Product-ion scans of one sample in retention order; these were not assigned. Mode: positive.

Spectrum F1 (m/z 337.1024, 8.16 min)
185.127(13)
189.134(9)
283.199(13)
319.295(11)
335.218(12)
337.101(100)

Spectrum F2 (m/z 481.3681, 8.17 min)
113.097(8)
149.131(6)
167.109(5)
173.131(6)
177.157(9)
181.049(6)
185.134(7)
189.100(7)
199.094(5)
203.116(6)
207.097(7)
224.133(10)
225.148(8)
249.136(6)
255.238(6)
465.356(7)
479.367(15)
481.363(100)

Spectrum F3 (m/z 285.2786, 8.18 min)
97.101(6)
101.064(5)
107.081(4)
123.115(6)
126.095(7)
177.139(6)
177.168(10)
225.150(6)
229.232(2)
233.215(6)
258.247(5)
268.219(5)
285.282(100)

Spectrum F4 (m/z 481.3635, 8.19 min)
97.102(10)
125.095(8)
133.097(8)
137.137(9)
142.091(9)
163.112(11)
180.107(14)
181.123(16)
217.194(13)
227.129(8)
244.157(9)
271.230(9)
295.262(12)
331.260(9)
407.323(11)
443.271(9)
479.349(34)
481.365(100)

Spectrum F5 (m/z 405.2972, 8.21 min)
103.038(5)
125.096(5)
149.056(12)
177.173(3)
249.104(4)
250.177(2)
253.191(4)
281.138(6)
347.319(2)
369.301(4)
396.456(1)
398.912(1)
403.255(3)
403.321(2)
405.296(100)

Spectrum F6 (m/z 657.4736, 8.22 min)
95.086(40)
161.124(42)
165.129(41)
217.134(37)
227.122(49)
245.147(50)
293.176(38)
297.220(50)
309.225(36)
313.274(44)
315.150(38)
387.249(55)
399.227(37)
421.336(45)
467.371(52)
469.366(62)
638.469(71)
655.462(100)

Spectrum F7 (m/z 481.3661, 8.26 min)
121.107(5)
133.101(10)
135.114(6)
144.073(6)
151.116(4)
181.085(7)
187.123(5)
200.141(4)
201.141(5)
207.177(9)
209.128(6)
211.128(6)
225.198(4)
268.261(5)
303.314(7)
394.309(4)
479.332(11)
481.361(100)

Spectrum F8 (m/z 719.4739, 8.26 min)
95.052(9)
97.063(7)
129.061(9)
147.114(7)
159.115(7)
175.133(10)
203.179(9)
227.125(17)
319.178(8)
337.165(7)
339.197(8)
393.283(8)
436.203(7)
531.357(20)
549.368(9)
717.460(33)
717.487(32)
719.466(100)

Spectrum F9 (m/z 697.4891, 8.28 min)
171.102(61)
189.109(53)
215.155(47)
227.132(100)
239.242(65)
283.259(39)
301.168(42)
397.222(96)
401.223(64)
415.227(54)
441.250(47)
508.366(54)
509.393(52)
510.395(60)
511.395(41)
679.473(83)
680.482(46)
694.528(60)

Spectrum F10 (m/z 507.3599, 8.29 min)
97.065(35)
153.090(35)
155.142(42)
167.105(37)
171.094(35)
177.126(46)
189.110(35)
203.183(51)
223.140(72)
226.110(56)
251.121(100)
261.158(37)
279.200(55)
309.285(46)
313.259(36)
409.218(38)
413.356(44)
505.347(96)

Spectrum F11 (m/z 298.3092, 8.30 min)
141.087(88)
173.094(56)
196.123(51)
213.163(64)
237.157(100)
237.186(53)
237.219(63)
245.029(93)
271.264(64)
272.075(56)
278.183(36)

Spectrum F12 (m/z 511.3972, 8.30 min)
99.045(13)
109.067(14)
112.083(12)
147.126(12)
153.089(12)
189.157(12)
191.103(14)
207.103(27)
209.119(16)
211.140(14)
217.122(17)
267.272(15)
382.343(14)
466.690(12)
491.385(13)
509.402(22)
509.548(13)
511.404(100)

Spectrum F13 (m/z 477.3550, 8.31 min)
105.063(7)
109.105(10)
111.055(7)
117.068(9)
123.113(8)
138.051(6)
151.070(7)
159.120(6)
191.102(18)
229.200(6)
251.238(6)
261.145(8)
305.213(8)
421.338(7)
444.386(9)
474.398(7)
475.334(21)
477.349(100)

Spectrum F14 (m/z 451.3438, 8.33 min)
97.094(69)
107.081(75)
111.081(67)
111.114(66)
125.055(100)
144.070(70)
163.076(94)
169.089(67)
171.120(86)
197.158(69)
217.196(83)
229.198(59)
231.169(83)
261.154(87)
309.166(76)
351.307(89)
435.329(70)
449.321(72)

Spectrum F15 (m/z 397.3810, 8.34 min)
95.086(20)
99.113(11)
125.061(11)
142.116(11)
147.119(12)
148.113(9)
151.151(15)
158.111(15)
161.132(25)
175.143(12)
177.161(11)
199.150(11)
203.185(14)
241.192(13)
243.212(14)
271.229(9)
287.280(12)
397.378(100)

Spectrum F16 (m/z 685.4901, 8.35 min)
139.110(25)
189.112(31)
203.126(33)
227.126(71)
241.142(100)
242.146(20)
397.226(54)
411.237(52)
412.253(21)
429.251(88)
430.249(27)
483.376(35)
497.373(45)
498.385(27)
667.473(46)
668.486(28)
683.458(29)
685.485(33)

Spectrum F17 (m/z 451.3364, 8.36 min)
95.082(26)
138.098(28)
167.110(40)
169.088(17)
183.145(20)
198.162(16)
227.098(18)
239.147(26)
243.216(20)
283.243(16)
291.230(20)
311.298(17)
373.308(17)
390.321(18)
431.350(17)
432.358(15)
433.375(15)
451.338(100)

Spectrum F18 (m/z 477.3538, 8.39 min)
99.046(2)
101.058(2)
139.076(1)
151.148(2)
155.105(2)
160.121(2)
199.126(2)
247.230(2)
261.260(1)
267.194(1)
279.193(2)
287.156(2)
313.155(2)
433.371(1)
441.370(2)
475.343(3)
475.382(1)
477.352(100)

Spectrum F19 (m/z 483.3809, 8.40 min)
97.063(5)
109.031(6)
111.116(6)
113.058(6)
121.099(5)
122.063(5)
151.110(6)
162.136(5)
171.140(5)
176.114(5)
183.142(5)
193.124(13)
211.130(100)
322.227(5)
463.376(7)
481.362(12)
481.401(7)
483.380(42)

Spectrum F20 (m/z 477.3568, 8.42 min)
95.083(3)
99.049(3)
106.070(3)
137.127(3)
163.111(3)
183.116(3)
193.123(3)
197.106(3)
211.132(4)
267.122(2)
307.119(3)
394.343(3)
401.360(3)
439.327(3)
443.377(3)
475.346(3)
475.386(3)
477.354(100)

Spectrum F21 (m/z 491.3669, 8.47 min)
107.084(6)
161.100(10)
183.174(6)
191.106(5)
209.116(10)
211.132(10)
217.203(6)
233.113(12)
235.132(48)
236.132(5)
237.130(6)
247.164(4)
249.076(7)
250.070(5)
418.361(6)
447.358(5)
489.356(52)
491.371(100)

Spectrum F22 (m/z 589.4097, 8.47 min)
83.047(3)
157.108(5)
171.097(3)
179.103(3)
183.100(4)
191.106(3)
195.137(4)
249.155(3)
255.136(3)
278.190(4)
313.163(4)
333.164(5)
334.168(5)
560.276(3)
564.531(3)
587.403(9)
587.436(9)
589.407(100)

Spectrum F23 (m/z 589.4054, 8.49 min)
115.086(3)
145.105(3)
204.110(3)
219.130(4)
235.131(3)
247.172(3)
251.173(3)
265.145(3)
272.172(3)
275.161(3)
277.216(4)
307.186(4)
331.153(4)
333.167(12)
586.497(4)
587.397(8)
587.518(3)
589.407(100)

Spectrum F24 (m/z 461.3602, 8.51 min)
95.087(11)
98.985(9)
109.101(14)
112.120(9)
113.059(8)
153.094(12)
181.123(12)
185.120(9)
205.123(40)
219.220(9)
232.095(9)
285.263(9)
367.272(9)
443.388(25)
444.395(20)
445.292(14)
459.352(22)
461.360(100)

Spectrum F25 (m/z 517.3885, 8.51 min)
105.070(11)
121.098(11)
169.085(7)
205.128(13)
205.152(12)
233.116(14)
234.109(15)
235.128(20)
241.137(9)
261.143(69)
262.147(16)
262.180(7)
263.152(8)
357.182(8)
479.402(8)
496.407(9)
515.367(71)
517.383(100)

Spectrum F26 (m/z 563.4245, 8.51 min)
95.089(9)
117.095(9)
157.126(8)
197.083(8)
205.123(9)
233.175(8)
263.161(20)
282.278(8)
283.193(12)
286.190(8)
307.187(100)
308.192(22)
324.287(8)
325.314(10)
501.439(10)
560.366(12)
561.411(50)
563.425(82)

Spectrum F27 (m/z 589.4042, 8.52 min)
91.052(5)
141.093(5)
151.112(5)
187.140(5)
247.131(5)
307.189(6)
333.163(12)
334.176(5)
335.196(6)
394.347(8)
409.356(9)
410.342(7)
411.360(9)
427.375(7)
481.354(6)
587.407(12)
587.436(10)
589.407(100)

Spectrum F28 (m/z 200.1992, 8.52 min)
111.115(3)
147.119(6)
165.128(34)
169.084(12)
200.197(100)

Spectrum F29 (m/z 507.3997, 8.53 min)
95.090(9)
99.044(10)
151.110(8)
153.170(9)
159.077(8)
163.121(10)
165.094(9)
193.194(8)
223.131(71)
264.165(8)
363.270(8)
371.334(9)
491.363(10)
504.343(11)
505.348(11)
505.384(30)
505.452(8)
507.402(100)

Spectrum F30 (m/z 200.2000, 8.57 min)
102.091(19)
139.071(26)
183.135(16)
200.197(100)

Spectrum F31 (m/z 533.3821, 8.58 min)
133.093(5)
151.076(7)
151.113(5)
193.131(5)
211.136(5)
235.212(5)
238.054(4)
249.157(4)
251.163(4)
275.122(5)
279.129(4)
279.160(6)
296.188(5)
391.290(4)
399.377(4)
531.361(11)
531.403(6)
533.380(100)

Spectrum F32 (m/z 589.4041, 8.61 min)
105.066(9)
109.109(9)
121.096(7)
127.112(7)
154.093(8)
161.137(7)
167.086(9)
235.136(7)
263.163(7)
308.199(11)
317.172(7)
411.358(9)
412.358(7)
415.326(7)
573.388(8)
575.456(7)
587.431(17)
589.411(100)

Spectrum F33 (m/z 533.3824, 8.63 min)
95.085(2)
105.069(2)
109.063(2)
172.121(2)
173.132(2)
205.093(2)
227.132(2)
250.251(2)
251.171(2)
274.176(3)
277.183(2)
285.260(2)
317.199(5)
406.306(2)
473.357(2)
530.374(2)
531.380(9)
533.379(100)

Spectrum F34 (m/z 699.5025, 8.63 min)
101.072(16)
115.075(17)
183.110(23)
189.106(20)
215.148(15)
227.129(92)
228.124(27)
245.140(18)
262.259(24)
397.220(100)
398.232(35)
415.234(51)
416.242(17)
429.369(17)
511.388(33)
681.506(30)
683.491(17)
696.534(16)

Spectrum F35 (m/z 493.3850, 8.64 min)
93.068(23)
107.082(11)
119.084(11)
123.084(11)
139.071(12)
149.095(21)
149.129(11)
161.094(13)
163.107(25)
183.102(12)
183.179(16)
189.090(50)
193.121(31)
209.116(16)
210.117(17)
433.316(13)
491.368(100)
493.381(75)

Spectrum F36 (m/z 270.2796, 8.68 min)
119.081(66)
125.091(29)
151.117(66)
159.117(100)
189.111(76)
198.130(45)
207.214(67)
225.063(22)
230.142(76)
251.202(87)

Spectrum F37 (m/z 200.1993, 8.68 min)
198.253(9)
200.200(100)

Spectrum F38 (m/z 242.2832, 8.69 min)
95.080(13)
183.174(9)
242.280(100)

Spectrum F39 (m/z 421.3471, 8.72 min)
109.066(7)
123.078(7)
161.135(7)
173.134(26)
175.145(10)
179.088(7)
189.127(8)
202.167(7)
203.143(10)
215.188(11)
217.158(70)
218.160(12)
229.195(7)
288.290(8)
309.277(7)
312.271(7)
321.204(7)
421.342(100)

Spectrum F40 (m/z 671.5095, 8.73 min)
124.088(29)
171.098(17)
175.129(19)
189.111(45)
209.115(18)
227.130(55)
245.134(24)
249.185(20)
341.305(19)
369.226(46)
387.232(100)
388.237(31)
411.369(21)
417.226(54)
483.401(27)
511.390(25)
653.505(52)
654.491(26)

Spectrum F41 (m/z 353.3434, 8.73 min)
130.126(72)
177.161(71)
205.114(52)
211.146(74)
226.115(59)
234.223(36)
237.218(42)
239.088(36)
239.162(76)
285.296(64)
289.281(52)
295.298(100)
309.309(49)
313.296(38)
315.155(48)
317.238(40)
331.319(35)
351.212(53)

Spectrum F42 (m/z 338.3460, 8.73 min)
119.081(9)
128.110(13)
182.151(11)
193.122(5)
206.204(10)
210.140(8)
252.236(6)
254.254(8)
268.266(6)
305.203(2)
322.764(2)
323.219(5)
338.346(100)

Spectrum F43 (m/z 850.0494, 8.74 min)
207.134(7)
209.117(5)
246.919(6)
251.925(4)
319.927(6)
339.943(4)
359.937(6)
408.313(5)
451.953(6)
511.396(5)
535.394(5)
563.964(4)
675.989(5)
808.001(100)
808.989(15)
847.551(9)
847.582(8)
850.044(25)

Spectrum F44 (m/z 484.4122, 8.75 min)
80.058(7)
95.046(11)
135.118(11)
143.067(10)
153.092(11)
181.123(10)
183.101(8)
189.166(8)
201.155(11)
203.191(11)
212.133(7)
215.160(7)
227.162(7)
239.239(9)
269.225(7)
271.237(10)
466.402(11)
484.419(100)

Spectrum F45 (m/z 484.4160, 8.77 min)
95.084(7)
107.087(8)
109.097(8)
111.081(8)
125.089(8)
125.123(9)
126.094(8)
135.109(8)
180.145(10)
207.119(7)
221.184(8)
308.848(7)
348.241(8)
359.270(9)
466.394(8)
481.351(8)
482.396(17)
484.418(100)

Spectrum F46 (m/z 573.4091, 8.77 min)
109.101(11)
115.070(6)
124.085(18)
125.071(6)
157.097(5)
169.098(13)
176.110(5)
187.097(7)
280.155(6)
291.156(8)
317.170(100)
318.179(8)
319.185(45)
320.190(7)
425.376(6)
469.373(7)
571.392(16)
573.404(52)

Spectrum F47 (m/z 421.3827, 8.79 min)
95.082(29)
111.064(26)
127.144(22)
149.137(37)
151.096(30)
163.142(24)
166.125(29)
168.036(27)
173.136(59)
177.162(100)
215.179(42)
217.200(45)
244.200(24)
257.231(59)
361.291(26)
361.332(29)
403.269(30)
419.342(26)

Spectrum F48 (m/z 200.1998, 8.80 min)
164.143(15)
200.198(100)

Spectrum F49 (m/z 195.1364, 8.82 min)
81.066(17)
101.074(17)
107.081(15)
113.056(16)
115.074(15)
120.080(18)
121.065(14)
149.134(10)
153.093(24)
158.104(11)
159.116(18)
177.191(7)
178.128(16)
195.134(100)

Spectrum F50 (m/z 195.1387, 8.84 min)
95.044(5)
95.087(14)
99.079(11)
101.059(29)
109.099(14)
119.080(12)
125.086(5)
151.115(14)
177.119(9)
195.140(100)

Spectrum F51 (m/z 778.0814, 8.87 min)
124.089(19)
152.101(14)
183.109(14)
199.146(20)
205.122(16)
225.932(18)
233.125(17)
251.178(14)
295.181(15)
325.289(15)
332.224(19)
561.976(38)
581.965(13)
693.993(100)
694.983(15)
736.029(21)
775.534(39)
778.093(20)

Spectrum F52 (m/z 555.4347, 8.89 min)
97.064(15)
102.128(16)
109.103(12)
114.063(17)
115.079(12)
117.088(13)
119.058(13)
133.100(12)
165.123(13)
175.110(14)
195.140(16)
211.136(100)
212.135(23)
297.199(23)
316.240(14)
397.300(12)
535.443(20)
553.480(13)

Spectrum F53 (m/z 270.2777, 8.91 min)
176.146(12)
270.280(100)

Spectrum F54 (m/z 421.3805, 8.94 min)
93.070(21)
95.087(25)
107.085(12)
155.087(13)
157.084(20)
195.137(20)
203.182(19)
217.132(20)
217.178(21)
218.192(17)
243.216(16)
252.108(13)
269.216(13)
298.250(15)
299.273(18)
319.297(13)
321.141(15)
421.384(100)

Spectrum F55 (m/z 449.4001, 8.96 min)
85.063(6)
93.069(8)
121.103(15)
122.102(10)
124.082(6)
147.119(11)
165.127(100)
166.131(21)
175.153(8)
191.103(6)
191.149(9)
224.138(8)
258.961(6)
307.192(7)
345.166(7)
367.211(6)
411.293(10)
449.399(9)

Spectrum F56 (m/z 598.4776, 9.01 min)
167.104(33)
207.135(11)
209.116(28)
227.132(9)
228.131(8)
247.235(11)
279.210(12)
293.175(8)
322.199(11)
409.359(12)
411.359(100)
412.361(30)
413.376(10)
521.423(14)
539.427(31)
577.435(13)
578.438(13)
595.473(8)

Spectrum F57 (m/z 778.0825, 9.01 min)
87.042(16)
101.101(10)
212.129(12)
227.130(11)
239.248(12)
317.938(12)
334.215(11)
349.254(18)
421.259(10)
523.366(11)
561.984(17)
573.368(10)
693.991(100)
694.980(10)
736.051(44)
775.558(12)
776.553(17)
778.093(23)

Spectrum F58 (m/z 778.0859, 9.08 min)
81.033(12)
111.080(16)
193.163(12)
223.060(13)
283.167(16)
317.937(14)
429.375(12)
457.299(13)
482.356(13)
521.968(12)
531.314(14)
541.959(13)
693.987(100)
695.002(27)
736.044(47)
774.536(12)
775.563(27)
776.552(18)

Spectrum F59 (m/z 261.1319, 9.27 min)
157.103(11)
214.038(12)
261.129(100)

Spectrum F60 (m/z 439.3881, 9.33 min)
81.066(13)
107.083(9)
109.101(15)
121.098(12)
175.147(9)
192.180(15)
203.182(18)
217.187(10)
235.205(15)
239.093(8)
244.213(14)
247.200(11)
259.156(9)
261.169(10)
297.247(12)
343.226(10)
381.314(13)
439.390(100)

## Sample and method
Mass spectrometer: maXis
Study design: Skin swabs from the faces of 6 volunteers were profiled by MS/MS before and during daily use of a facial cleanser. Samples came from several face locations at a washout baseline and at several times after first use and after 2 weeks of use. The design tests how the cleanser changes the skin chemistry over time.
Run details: run type: blank
Dataset: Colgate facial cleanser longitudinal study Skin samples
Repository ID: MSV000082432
